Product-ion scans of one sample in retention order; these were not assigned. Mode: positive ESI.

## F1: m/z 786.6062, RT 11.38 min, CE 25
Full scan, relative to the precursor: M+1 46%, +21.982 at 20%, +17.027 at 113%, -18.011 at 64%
m/z 86.0970  7; 162.9557  6; 184.0735  100; 645.5825  4; 727.5063  5

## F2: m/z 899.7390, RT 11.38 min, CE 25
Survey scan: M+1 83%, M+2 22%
m/z 81.0026  4; 99.9705  7; 101.0716  9; 137.9667  4; 219.1131  27; 231.1127  11; 522.5946  12; 523.1048  4; 545.2645  4; 548.6100  14; 565.6364  5; 591.6186  26; 722.6915  6; 740.7028  85; 821.7424  5; 855.7563  19; 899.7380  100

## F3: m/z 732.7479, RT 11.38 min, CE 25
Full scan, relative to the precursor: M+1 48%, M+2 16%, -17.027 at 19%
m/z 121.1319  2; 123.0922  10; 133.0864  2; 168.1131  24; 184.0735  75; 211.1564  3; 217.1680  2; 262.1648  2; 340.2950  4; 368.3262  6; 369.3288  3; 522.6009  9; 548.6161  3; 565.6394  3; 580.4268  5; 580.5062  3; 592.6241  3; 714.7065  12; 732.7458  100

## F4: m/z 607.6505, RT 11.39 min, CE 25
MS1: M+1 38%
m/z 86.0608  16; 105.9389  1; 116.9036  1; 145.8277  1; 264.1945  1; 264.2253  1; 383.1399  2; 439.2025  7; 449.6727  1; 495.2658  18; 522.5983  26; 522.6737  1; 551.3273  6; 607.6506  100

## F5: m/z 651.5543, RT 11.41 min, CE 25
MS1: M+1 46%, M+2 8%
m/z 130.0862  1; 651.5539  100

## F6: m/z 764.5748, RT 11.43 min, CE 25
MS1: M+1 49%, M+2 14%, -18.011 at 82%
m/z 102.1282  100; 184.0733  14; 301.0571  2

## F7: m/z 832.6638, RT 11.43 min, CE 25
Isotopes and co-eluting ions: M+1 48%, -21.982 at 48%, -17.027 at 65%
m/z 102.1286  6; 167.9804  2; 184.0732  11; 239.0954  2; 299.0620  2; 382.8265  1; 429.7736  1; 492.3806  2; 614.4470  2; 647.6009  2; 774.5379  20; 832.6656  100

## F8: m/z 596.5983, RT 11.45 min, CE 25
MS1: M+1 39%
m/z 102.0919  1; 149.1399  1; 149.1526  1; 283.2631  7; 311.2946  24; 312.3262  30; 312.3636  1; 330.3365  2; 340.3574  8; 525.6073  1; 596.5962  100

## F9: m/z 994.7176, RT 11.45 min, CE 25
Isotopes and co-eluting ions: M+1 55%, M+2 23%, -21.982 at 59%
m/z 832.6622  1; 994.7172  100

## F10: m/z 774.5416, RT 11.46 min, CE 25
m/z 86.0971  4; 184.0735  100; 774.5312  3

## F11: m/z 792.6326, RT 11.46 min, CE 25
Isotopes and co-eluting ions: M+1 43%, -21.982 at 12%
m/z 82.9928  1; 88.0650  2; 88.0707  5; 163.1522  1; 184.0737  4; 185.0748  1; 230.0491  1; 264.2689  5; 269.0520  1; 285.0699  1; 503.0390  1; 575.3377  1; 607.5613  1; 714.3807  1; 792.6331  100

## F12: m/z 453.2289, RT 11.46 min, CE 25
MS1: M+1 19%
m/z 102.1283  100; 117.0305  3; 156.0028  3; 239.1485  3

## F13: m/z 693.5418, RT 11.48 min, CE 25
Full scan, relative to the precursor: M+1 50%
m/z 77.0604  3; 84.1101  1; 143.1358  1; 184.0743  3; 313.2751  2; 330.3116  1; 381.2776  3; 381.3392  1; 580.4236  1; 638.1652  1; 693.5480  100

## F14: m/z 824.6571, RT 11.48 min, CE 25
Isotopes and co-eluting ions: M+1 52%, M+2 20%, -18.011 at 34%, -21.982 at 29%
m/z 86.0971  11; 146.9820  15; 184.0735  100; 641.5493  4; 641.6201  2; 683.5978  11; 765.5923  7; 824.6601  80

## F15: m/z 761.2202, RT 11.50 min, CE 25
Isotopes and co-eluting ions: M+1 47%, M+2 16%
m/z 91.0580  18; 149.0450  10; 167.0556  27; 184.0735  100; 185.0772  13; 225.0427  10; 239.0950  19; 240.0957  10; 241.0923  10; 299.0620  44; 300.0627  39; 301.0598  34; 302.0599  15; 357.0685  10; 359.0282  17; 360.0290  18; 361.0264  20; 362.0276  12; 416.0361  9; 417.0344  11; 418.0348  9; 620.5702  15

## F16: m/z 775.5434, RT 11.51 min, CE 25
m/z 86.0971  4; 184.0735  100; 185.0770  14; 775.5354  5

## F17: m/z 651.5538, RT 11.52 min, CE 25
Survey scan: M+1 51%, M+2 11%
m/z 97.4802  3; 97.4868  1; 651.5537  100

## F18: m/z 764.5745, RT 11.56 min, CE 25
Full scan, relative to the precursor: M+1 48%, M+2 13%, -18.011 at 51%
m/z 102.1283  100; 184.0734  12; 185.0764  2

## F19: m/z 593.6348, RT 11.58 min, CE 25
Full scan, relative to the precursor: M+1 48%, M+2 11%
m/z 225.1102  2; 236.2810  1; 355.9290  1; 522.5991  12; 593.6325  100

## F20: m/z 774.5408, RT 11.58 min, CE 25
m/z 86.0971  4; 184.0735  100; 774.5324  4

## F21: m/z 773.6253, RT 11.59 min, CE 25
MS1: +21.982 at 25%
m/z 86.0972  5; 125.0003  2; 184.0735  100; 185.0771  10; 773.6237  4

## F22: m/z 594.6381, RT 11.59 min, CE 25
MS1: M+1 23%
m/z 262.0309  2; 274.8449  3; 469.4552  3; 477.6658  3; 523.5995  11; 580.4072  3; 580.4869  6; 580.5684  3; 594.6356  100

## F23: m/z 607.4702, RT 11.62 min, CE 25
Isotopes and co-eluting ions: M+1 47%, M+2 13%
m/z 86.0605  9; 224.7675  5; 313.2038  10; 383.1385  5; 439.2031  41; 445.2465  5; 487.3120  5; 495.2655  100; 522.5973  13; 551.3306  33

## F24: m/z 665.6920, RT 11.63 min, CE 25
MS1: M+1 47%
m/z 98.0606  5; 144.1021  36; 496.2714  1; 497.2729  1; 503.9586  1; 522.5195  1; 522.5981  19; 553.3358  1; 619.6440  1; 665.6923  100

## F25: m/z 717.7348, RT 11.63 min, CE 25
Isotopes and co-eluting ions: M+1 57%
m/z 84.0815  4; 125.1076  100; 522.5969  6; 593.6347  99; 674.6922  6; 717.7348  9

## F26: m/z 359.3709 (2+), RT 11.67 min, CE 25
m/z 84.0817  3; 97.4814  3; 337.8498  100; 338.3512  28; 344.8576  5; 359.3705  3

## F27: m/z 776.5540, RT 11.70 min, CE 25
m/z 86.0970  4; 167.9797  10; 184.0734  100; 185.0771  25; 185.9902  3; 186.0776  10; 652.6008  7; 733.5113  4; 776.5512  65

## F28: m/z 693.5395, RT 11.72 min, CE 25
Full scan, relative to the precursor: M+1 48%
m/z 77.0627  100; 122.0051  20; 184.0740  46; 239.1564  21; 281.0495  20; 341.3076  32; 353.2448  43; 409.2711  63; 614.3652  24; 623.5601  24

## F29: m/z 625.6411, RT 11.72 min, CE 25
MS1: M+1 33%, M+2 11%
m/z 79.8997  1; 94.9022  1; 104.0512  6; 189.1312  1; 217.1806  1; 282.8812  1; 522.5989  9; 625.6407  100

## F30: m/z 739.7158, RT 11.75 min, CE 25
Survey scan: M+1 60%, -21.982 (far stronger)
m/z 147.0892  12; 184.0740  3; 282.7918  1; 393.0348  2; 587.6150  2; 603.1776  2; 603.9484  2; 615.6168  39; 739.7162  100

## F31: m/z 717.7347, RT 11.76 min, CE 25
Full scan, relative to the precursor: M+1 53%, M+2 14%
m/z 84.0815  4; 125.1076  100; 522.5981  7; 593.6348  99; 674.6918  4; 717.7339  7

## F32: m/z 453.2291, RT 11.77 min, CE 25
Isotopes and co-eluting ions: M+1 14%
m/z 97.4844  13; 102.1283  100; 128.2045  3; 323.4924  4

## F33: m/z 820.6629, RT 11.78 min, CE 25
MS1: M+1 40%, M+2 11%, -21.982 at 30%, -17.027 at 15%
m/z 75.0009  1; 86.0355  1; 86.0973  1; 158.9046  1; 174.2076  1; 184.0735  17; 185.0781  1; 186.0788  1; 761.5554  1; 820.6639  100

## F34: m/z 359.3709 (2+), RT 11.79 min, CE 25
m/z 84.0816  3; 337.8499  100; 338.3516  26; 344.8581  5; 359.3715  4

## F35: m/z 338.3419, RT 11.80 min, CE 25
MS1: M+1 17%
m/z 81.0705  12; 83.0862  26; 84.0815  100; 85.1020  21; 88.1126  31; 95.0863  17; 97.1018  25; 100.0758  7; 109.1015  12; 111.1174  20; 114.0917  14; 125.1331  7; 128.1074  8; 135.1176  11; 150.8070  6; 153.1283  7; 155.1181  23; 255.1911  7; 288.7942  6; 291.0919  6; 303.3047  25; 321.3159  26

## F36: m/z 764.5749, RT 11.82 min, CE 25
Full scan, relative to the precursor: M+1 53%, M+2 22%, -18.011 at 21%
m/z 102.1283  100; 184.0734  9

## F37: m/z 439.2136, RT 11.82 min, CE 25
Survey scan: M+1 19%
m/z 88.1127  35; 102.1282  100; 133.0850  7; 247.1876  8

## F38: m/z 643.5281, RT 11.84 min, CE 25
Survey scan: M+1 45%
m/z 182.9702  1; 305.2454  1; 308.6623  1; 339.2904  3; 361.2713  2; 392.0479  1; 520.6346  1; 523.2748  1; 586.3096  1; 643.5242  100

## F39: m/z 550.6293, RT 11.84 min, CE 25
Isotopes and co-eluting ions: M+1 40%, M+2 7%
m/z 97.4818  3; 550.6290  100

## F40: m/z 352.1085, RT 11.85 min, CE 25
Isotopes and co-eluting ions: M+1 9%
m/z 102.1283  100; 218.7859  7; 280.1725  7

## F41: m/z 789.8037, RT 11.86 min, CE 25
m/z 86.0972  4; 123.0917  2; 184.0735  100; 185.0771  13; 186.0778  3; 207.1603  3; 208.1444  2; 565.6391  3; 715.7168  3; 789.8021  27

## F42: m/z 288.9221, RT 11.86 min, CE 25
m/z 90.9773  100; 112.2484  7; 220.9346  40; 247.3604  7; 262.0749  6

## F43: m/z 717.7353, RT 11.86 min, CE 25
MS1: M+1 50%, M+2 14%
m/z 84.0815  4; 125.1076  98; 522.5974  6; 593.6348  100; 674.6921  4; 717.7347  9

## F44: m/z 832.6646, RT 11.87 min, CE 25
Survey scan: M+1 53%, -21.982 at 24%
m/z 184.0734  1; 208.1612  1; 832.6638  100

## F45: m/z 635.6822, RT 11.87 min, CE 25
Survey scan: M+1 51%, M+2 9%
m/z 114.0917  29; 191.7712  1; 200.0325  1; 214.9898  1; 250.2541  1; 268.2650  1; 269.2678  1; 279.2394  1; 286.2742  1; 336.0963  1; 492.0891  1; 516.6561  1; 522.5979  25; 617.6042  2; 635.6816  100

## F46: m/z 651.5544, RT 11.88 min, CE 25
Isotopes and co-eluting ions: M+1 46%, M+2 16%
m/z 81.0706  1; 81.9734  1; 89.9381  1; 266.2837  2; 267.2887  1; 284.2959  4; 285.2995  2; 367.3768  1; 588.7786  1; 633.6381  17; 651.5535  100

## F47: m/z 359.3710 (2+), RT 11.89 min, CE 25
m/z 84.0813  4; 85.1018  4; 97.4785  3; 97.4850  6; 137.7176  2; 227.9710  2; 317.5045  2; 337.8498  100; 338.3512  37; 344.8567  5; 345.3583  3; 350.8614  2; 359.3683  4; 376.2775  2; 465.4568  2; 590.5906  3; 604.6132  2; 660.6774  3

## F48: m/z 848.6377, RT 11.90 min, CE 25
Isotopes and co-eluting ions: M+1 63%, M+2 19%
m/z 157.9613  1; 184.0736  5; 256.2623  1; 303.8313  1; 663.6209  3; 848.6384  100

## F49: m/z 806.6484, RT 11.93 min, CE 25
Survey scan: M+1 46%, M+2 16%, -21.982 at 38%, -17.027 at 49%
m/z 184.0741  1; 242.1878  1; 806.6484  100

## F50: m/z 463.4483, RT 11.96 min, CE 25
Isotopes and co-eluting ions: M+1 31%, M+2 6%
m/z 115.8557  1; 115.8648  1; 407.3853  1; 463.4485  100

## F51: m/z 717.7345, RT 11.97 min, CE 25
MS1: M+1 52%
m/z 84.0815  4; 125.1076  98; 196.1446  2; 522.5974  6; 593.6348  100; 674.6935  6; 717.7344  11

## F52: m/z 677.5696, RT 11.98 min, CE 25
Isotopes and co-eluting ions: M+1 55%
m/z 94.8924  1; 572.3227  1; 605.6296  1; 677.5692  100

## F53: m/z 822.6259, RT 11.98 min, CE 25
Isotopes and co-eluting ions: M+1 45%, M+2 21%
m/z 86.0971  3; 120.9664  13; 146.9822  3; 164.0084  24; 184.0734  18; 185.0781  2; 264.2685  2; 441.2376  2; 659.5950  8; 681.5812  13; 763.5589  3; 779.5555  6; 802.0898  1; 822.6207  100

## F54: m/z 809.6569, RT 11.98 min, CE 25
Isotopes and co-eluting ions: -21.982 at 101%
m/z 76.0926  1; 86.0973  2; 89.9561  2; 89.9623  6; 130.1749  1; 146.9821  2; 157.1273  1; 184.0737  1; 264.2682  3; 573.6754  1; 626.5919  5; 648.1223  1; 750.5847  3; 809.6579  100

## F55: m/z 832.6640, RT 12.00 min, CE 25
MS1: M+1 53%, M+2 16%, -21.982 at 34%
m/z 208.1613  1; 832.6638  100

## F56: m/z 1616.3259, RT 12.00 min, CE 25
m/z 77.5621  2; 89.6274  4; 89.7389  5; 92.5128  3; 92.5178  4; 92.6244  4; 92.6298  5; 97.4811  4; 109.1182  2; 110.8401  2; 184.0740  2; 327.1263  2; 551.8571  2; 806.6480  85; 807.6503  76; 832.6633  89; 833.6674  100

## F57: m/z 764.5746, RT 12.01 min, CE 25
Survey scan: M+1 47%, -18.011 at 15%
m/z 102.1283  100; 184.0735  7

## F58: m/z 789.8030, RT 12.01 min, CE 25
m/z 86.0971  4; 123.0916  2; 125.0001  2; 184.0735  100; 185.0771  10; 207.1616  3; 225.1709  2; 565.6390  4; 715.7206  2; 789.8031  27

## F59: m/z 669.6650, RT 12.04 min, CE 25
m/z 148.0759  100; 522.5977  51

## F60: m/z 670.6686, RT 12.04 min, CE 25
m/z 148.0758  100; 149.0791  25; 160.0715  5; 325.0339  5; 514.1735  5; 522.5980  18; 523.6032  48; 578.8779  5

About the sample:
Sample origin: Homo sapiens
MS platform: Thermo Q Exactive Orbitrap
Sample: extract: methanol-chloroform lipid extraction; material: renal cancer cells; genotype: STBD1 knockdown (shSTBD1); strain: RCC4; medium: DMEM with 10% fetal bovine serum; method: positive ion mode
Data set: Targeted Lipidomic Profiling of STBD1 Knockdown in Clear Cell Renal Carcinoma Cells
